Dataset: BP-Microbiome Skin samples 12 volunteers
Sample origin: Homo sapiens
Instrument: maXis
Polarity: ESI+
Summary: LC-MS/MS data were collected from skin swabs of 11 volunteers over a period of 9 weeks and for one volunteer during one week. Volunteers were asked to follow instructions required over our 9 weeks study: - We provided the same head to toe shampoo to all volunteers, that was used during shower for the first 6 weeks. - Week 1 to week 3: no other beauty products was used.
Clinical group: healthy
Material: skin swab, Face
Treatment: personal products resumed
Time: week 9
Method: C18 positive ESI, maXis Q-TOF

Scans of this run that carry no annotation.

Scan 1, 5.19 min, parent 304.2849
113.0574 73
125.0573 48
131.0724 90
136.0715 66
159.0328 75
165.9580 8
173.1223 76
211.0645 59
212.9460 100
215.0251 41
217.1203 73
217.1994 56
225.1309 66
234.1863 70
235.2370 93
268.2652 85
285.2683 69
286.2666 87
287.1989 87
287.2039 83
288.2072 54
289.1293 80
289.1800 52

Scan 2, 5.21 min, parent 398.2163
105.0395 38
107.0827 39
149.0602 100
151.1094 47
155.1040 35
167.1073 35
184.1230 43
193.0852 29
193.1156 36
197.1169 28
215.1285 74
233.1198 37
292.2610 34
294.2150 26
305.1824 27
321.0990 33
335.1890 37
339.3362 31
343.2327 32
360.7115 44
365.1993 30
366.2600 32
378.2763 39
381.2297 31
382.1914 37
390.7537 35
396.1202 28
396.2824 34

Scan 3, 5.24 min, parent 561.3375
121.0659 30
126.0553 31
147.1115 29
161.0296 27
165.1166 34
175.0975 29
183.0672 29
203.0952 28
229.1125 30
235.0877 28
247.1376 28
249.1417 46
259.1749 36
269.1386 35
269.1810 30
303.1716 30
309.1787 35
316.1208 30
331.1072 30
336.1798 38
365.1235 30
371.2417 28
516.2993 31
525.3459 28
534.7780 28
540.3503 31
541.2518 28
561.3303 100

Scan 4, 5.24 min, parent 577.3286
125.0996 77
130.0684 83
135.1133 61
171.1012 73
181.0474 72
189.1131 100
207.1409 68
219.1492 90
227.1309 60
235.1335 56
239.0945 64
260.1487 61
265.1552 57
291.1916 55
297.1857 69
311.2147 55
334.2108 61
353.1664 66
365.1956 72
385.1274 58
403.2340 64
447.2672 57
459.2270 68
460.2670 64
508.2814 66
519.2822 59
544.3224 65
565.4782 97

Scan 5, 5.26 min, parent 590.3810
97.1087 41
127.0772 62
143.1171 52
151.0776 49
167.1047 42
171.1011 42
172.1194 42
177.0997 52
189.1088 45
193.1220 49
225.0832 52
227.1292 49
229.1436 42
245.1393 100
271.1643 42
343.1995 42
363.2227 50
395.2343 42
411.2168 46
417.2695 41
425.2050 40
427.2119 41
458.2560 45
537.3414 44
542.0519 55
553.3289 41
571.3748 42
588.3504 44

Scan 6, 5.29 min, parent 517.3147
123.0822 56
149.0612 60
154.1177 62
171.1116 85
175.0817 79
189.1470 76
221.1311 69
223.1369 69
240.1653 65
271.1741 60
277.2144 67
289.1732 56
299.0940 76
319.9352 65
327.2659 73
331.2120 68
356.1500 71
373.2245 65
387.2294 56
391.2018 64
391.2450 67
401.3201 60
421.2667 67
448.9966 60
452.0556 63
460.2754 100
497.3380 67
499.8104 80

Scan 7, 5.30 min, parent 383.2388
95.0492 31
101.0682 28
113.0236 36
117.0908 38
119.0924 45
143.1029 27
165.0936 33
227.0500 27
234.1073 36
235.1731 34
244.1062 27
258.1326 37
262.1823 27
281.0671 34
282.1647 28
295.1160 27
301.1053 36
305.1512 32
323.2185 41
337.9572 40
338.2021 43
346.2520 27
355.0780 32
361.8792 27
367.2466 33
367.2752 38
381.2626 55
383.2404 100

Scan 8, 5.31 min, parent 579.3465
123.0425 51
140.0658 42
157.0884 44
175.0739 48
181.0876 47
184.0718 69
189.1116 45
217.1438 42
219.1168 42
231.1360 45
249.1825 55
259.0501 43
268.1937 42
308.9691 49
327.2085 49
352.1585 43
381.0226 50
393.2355 61
403.1980 48
413.2471 49
448.2683 43
476.2732 55
543.3472 51
560.3844 52
566.3247 53
576.3010 45
577.3262 57
577.3801 100

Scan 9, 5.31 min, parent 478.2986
93.0711 57
113.0607 48
125.0974 50
150.1019 61
151.1119 45
153.0904 61
171.0990 51
172.1377 55
190.1107 51
199.1315 62
206.1749 52
217.1376 50
227.1306 88
228.1333 47
245.1376 53
246.1381 52
249.1637 53
258.1071 51
262.3271 52
273.1735 56
287.2126 64
295.2219 46
317.8444 60
408.3678 52
411.1605 48
443.2617 100
463.3600 45
476.3166 53

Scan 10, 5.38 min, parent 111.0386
87.0028 95
88.0228 100
99.0143 69
100.0157 100
102.0338 65
109.0189 74

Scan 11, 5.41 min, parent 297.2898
114.1019 21
117.0554 16
123.1241 21
147.1115 17
167.1073 18
179.1426 13
182.1753 13
188.1532 12
189.1061 15
194.1280 11
211.1628 8
215.0543 14
215.0748 15
241.1151 15
251.1980 14
253.2596 4
257.2646 12
261.2239 17
275.1364 17
278.2229 17
279.1861 15
279.2371 16
280.1447 4
280.2751 16
297.2887 100

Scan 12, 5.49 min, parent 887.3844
177.1287 15
181.0821 16
227.1247 25
228.0724 15
265.0028 19
265.1841 18
277.1381 15
279.0874 16
331.1648 16
351.1703 20
352.2813 20
383.2334 16
412.2614 15
418.1591 16
434.2128 20
438.2485 16
448.7858 19
477.2234 16
535.3293 18
556.7897 16
575.4198 15
592.0519 19
614.4520 16
679.2067 20
858.4724 16
862.3091 19
869.4339 17
887.3825 100
